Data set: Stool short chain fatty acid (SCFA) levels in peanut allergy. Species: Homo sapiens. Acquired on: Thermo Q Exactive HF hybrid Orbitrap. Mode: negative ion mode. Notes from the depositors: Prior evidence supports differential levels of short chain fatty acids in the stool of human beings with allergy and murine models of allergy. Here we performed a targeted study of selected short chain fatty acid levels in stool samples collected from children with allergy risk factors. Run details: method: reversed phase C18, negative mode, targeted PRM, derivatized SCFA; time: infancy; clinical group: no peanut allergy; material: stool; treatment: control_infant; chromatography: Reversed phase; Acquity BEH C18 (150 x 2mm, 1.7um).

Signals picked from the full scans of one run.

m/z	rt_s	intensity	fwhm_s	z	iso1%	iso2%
185.916	246	4.4e4	41	-	-	-
171.831	246	4.0e4	4	-	-	-
182.899	246	6.9e4	20	-	-	-
208.931	246	6.0e4	73	-	-	-
155.865	246	5.5e4	10	-	-	-
328.904	246	5.2e4	22	-	-	-
218.854	246	4.9e4	14	-	-	-
171.931	246	3.7e4	10	-	-	-
177.844	246	3.5e4	40	-	-	-
250.888	246	3.3e4	22	-	-	-
252.904	247	5.5e4	67	-	-	-
253.861	247	5.2e4	64	-	-	-
170.943	247	3.7e4	1	-	-	-
184.915	247	3.2e5	86	-	-	-
246.886	247	6.3e4	48	-	-	-
247.924	247	4.3e4	27	-	-	-
256.847	247	3.7e4	22	-	-	-
209.921	248	3.7e4	10	-	-	-
261.851	248	2.8e5	59	-	-	-
205.936	248	1.5e5	85	-	-	-
187.873	248	8.9e4	29	-	-	-
171.831	248	4.3e4	6	-	-	-
324.859	248	4.3e4	31	-	-	-
209.935	248	4.2e4	68	-	-	-
355.862	248	3.6e4	15	-	-	-
170.944	248	3.4e4	1	-	-	-
232.003	248	3.1e5	5	1	8	6
174.887	248	8.4e4	54	-	-	-
253.955	248	7.2e4	83	-	-	-
275.880	249	9.1e4	98	-	-	-
329.839	249	6.4e4	36	-	-	-
251.864	249	5.0e4	62	-	-	-
207.931	249	2.2e6	105	-	-	-
197.902	249	1.9e5	51	-	-	-
241.882	249	1.2e5	73	-	-	-
199.805	249	9.2e4	34	-	-	-
377.122	249	8.2e4	5	1	21	-
273.919	249	5.9e4	83	-	-	-
311.834	249	4.8e4	31	-	-	-
235.862	249	3.4e4	8	-	-	-
285.909	250	4.5e5	177	1	4	6
350.111	250	8.8e4	8	-	-	-
271.921	250	1.7e5	89	-	-	-
261.893	250	1.4e5	85	-	-	-
257.914	250	8.6e4	95	-	-	-
277.877	250	3.8e4	73	-	-	-
239.903	250	1.2e5	104	-	-	-
170.944	250	3.8e4	2	-	-	-
283.913	250	3.5e4	76	-	-	-
311.852	250	3.3e4	19	-	-	-
307.875	251	4.0e4	40	-	-	-
259.856	251	3.3e4	34	-	-	-
225.915	251	3.2e4	44	-	-	-
275.919	251	1.5e5	95	-	-	-
262.851	251	4.0e4	42	-	-	-
170.943	252	4.0e4	2	-	-	-
199.899	252	6.3e4	40	-	-	-
286.908	253	3.1e4	98	-	-	-
252.916	254	5.8e4	99	-	-	-
349.938	254	5.7e4	98	-	-	-
251.822	254	3.5e4	36	-	-	-
342.825	254	3.2e4	59	-	-	-
235.944	255	8.6e4	101	-	-	-
171.831	255	5.7e4	8	-	-	-
170.944	255	3.8e4	3	-	-	-
282.950	255	3.6e4	96	-	-	-
241.892	256	7.4e4	69	-	-	-
352.872	256	3.5e4	59	-	-	-
335.891	256	5.4e4	103	-	-	-
235.990	256	3.6e4	8	-	-	-
211.830	256	3.1e4	64	-	-	-
164.956	257	1.1e5	27	-	-	-
353.896	257	9.8e4	101	-	-	-
225.897	257	4.7e5	100	-	-	-
331.933	257	8.2e4	103	-	-	-
327.974	257	4.7e4	95	-	-	-
170.944	257	4.2e4	6	-	-	-
420.842	257	5.3e4	87	-	-	-
223.902	258	3.2e4	7	-	-	-
352.854	258	2.5e5	98	1	5	-
237.930	258	8.4e4	173	-	-	-
365.884	258	5.2e4	101	-	-	-
235.861	258	3.6e4	7	-	-	-
171.831	261	7.4e4	7	-	-	-
281.950	261	4.9e5	144	-	-	-
303.914	261	3.7e5	168	-	-	-
227.894	261	1.6e5	100	-	-	-
235.990	261	3.6e4	9	-	-	-
213.873	261	3.7e4	58	-	-	-
356.831	262	4.7e4	52	-	-	-
371.901	263	1.1e5	168	-	-	-
171.831	263	7.1e4	6	-	-	-
170.943	263	4.2e4	2	-	-	-
170.943	264	3.6e4	2	-	-	-
217.865	264	3.2e5	78	-	-	-
170.833	264	3.8e4	85	-	-	-
205.839	265	7.4e5	78	-	-	-
207.836	265	7.0e5	86	-	-	-
215.868	265	4.9e5	78	-	-	-
209.833	265	2.3e5	85	-	-	-
197.808	265	1.9e5	64	-	-	-
195.810	265	1.4e5	63	-	-	-
203.844	265	5.5e4	72	-	-	-
189.921	266	5.1e4	34	-	-	-
350.859	266	3.6e4	73	-	-	-
293.885	266	3.1e4	80	-	-	-
160.935	266	3.6e4	59	-	-	-
235.862	267	3.7e4	7	-	-	-
295.105	268	3.2e4	3	-	-	-
364.127	268	1.3e5	4	1	20	-
170.944	268	4.1e4	4	-	-	-
219.862	268	5.5e4	69	-	-	-
421.185	269	5.9e4	3	-	-	-
223.902	269	3.1e4	47	-	-	-
320.100	270	7.3e4	4	-	-	-
289.024	270	6.3e4	3	-	-	-
157.011	270	6.5e4	99	-	-	-
233.947	270	4.4e4	51	-	-	-
235.991	271	3.8e4	4	-	-	-
279.955	272	3.4e4	96	-	-	-
235.990	272	3.4e4	5	-	-	-
170.944	273	3.8e4	4	-	-	-
235.861	275	3.4e4	5	-	-	-
171.831	277	9.0e4	44	-	-	-
167.836	278	2.4e5	93	-	-	-
199.805	278	8.9e4	28	-	-	-
235.863	278	3.2e4	5	-	-	-
170.944	279	4.0e4	3	-	-	-
235.990	279	3.7e4	11	-	-	-
170.944	280	3.8e4	2	-	-	-
170.944	284	4.0e4	4	-	-	-
210.052	284	5.2e4	4	-	-	-
164.956	285	9.3e4	48	-	-	-
235.861	287	3.5e4	8	-	-	-
229.988	288	6.0e4	4	-	-	-
170.944	288	3.7e4	4	-	-	-
235.990	289	3.4e4	6	-	-	-
238.047	291	6.8e4	4	-	-	-
298.068	291	8.9e5	4	1	13	1
266.042	291	2.4e5	4	1	12	-
366.056	291	5.0e4	4	-	-	-
170.944	293	4.0e4	6	-	-	-
170.944	298	3.8e4	3	-	-	-
170.944	299	3.4e4	2	-	-	-
173.829	299	3.5e4	92	-	-	-
235.990	300	3.3e4	8	-	-	-
170.944	303	4.1e4	3	-	-	-
334.116	305	8.9e4	3	1	18	-
235.861	305	3.2e4	9	-	-	-
170.944	306	3.8e4	4	-	-	-
299.056	310	4.1e4	4	-	-	-
263.079	311	1.4e6	3	1	12	1
197.808	311	1.3e5	29	-	-	-
331.066	311	7.3e4	3	1	13	-
170.944	312	4.1e4	4	-	-	-
235.990	312	3.1e4	11	-	-	-
169.833	314	2.5e5	88	-	-	-
308.053	315	1.3e5	4	1	13	-
400.100	315	9.6e4	4	1	17	-
171.831	315	9.0e4	21	-	-	-
170.944	317	3.7e4	4	-	-	-
326.063	319	3.4e5	4	1	14	-
266.042	320	2.9e5	3	1	11	-
312.048	320	6.0e4	3	1	17	-
170.943	320	3.6e4	1	-	-	-
346.116	321	4.2e4	3	1	17	-
421.185	324	9.5e4	3	1	22	-
170.944	326	3.9e4	3	-	-	-
224.068	328	2.2e5	3	1	10	-
170.944	331	4.0e4	4	1	12	-
216.018	331	4.3e4	9	-	-	-
243.037	331	4.4e4	7	-	-	-
180.041	332	1.0e6	9	1	8	1
326.063	333	4.3e5	3	1	14	-
266.042	333	3.5e4	3	-	-	-
170.944	334	4.0e4	5	-	-	-
252.063	335	1.9e5	4	1	11	-
171.831	336	7.7e4	7	-	-	-
346.116	338	1.9e5	3	1	16	-
238.083	339	3.6e4	4	1	15	-
197.125	340	7.7e4	1	-	-	-
230.766	341	5.1e4	13	-	-	-
392.122	341	4.6e4	3	1	24	-
205.936	341	8.8e4	18	-	-	-
232.764	341	5.6e4	12	-	-	-
197.027	341	1.0e5	2	-	-	-
197.124	342	1.8e5	3	-	-	-
194.008	342	6.8e4	1	-	-	-
323.938	342	4.8e4	7	-	-	-
293.967	343	2.1e5	7	-	-	-
321.941	343	7.0e4	6	-	-	-
199.076	343	3.5e4	6	-	-	-
331.970	343	4.2e4	6	-	-	-
311.069	343	1.1e5	5	1	14	-
224.913	343	9.5e4	13	-	-	-
295.053	343	4.5e4	5	-	-	-
234.050	343	4.4e4	4	-	-	-
287.108	343	3.2e4	5	-	-	-
260.072	343	6.7e5	7	1	9	-
243.081	343	4.8e5	6	-	-	-
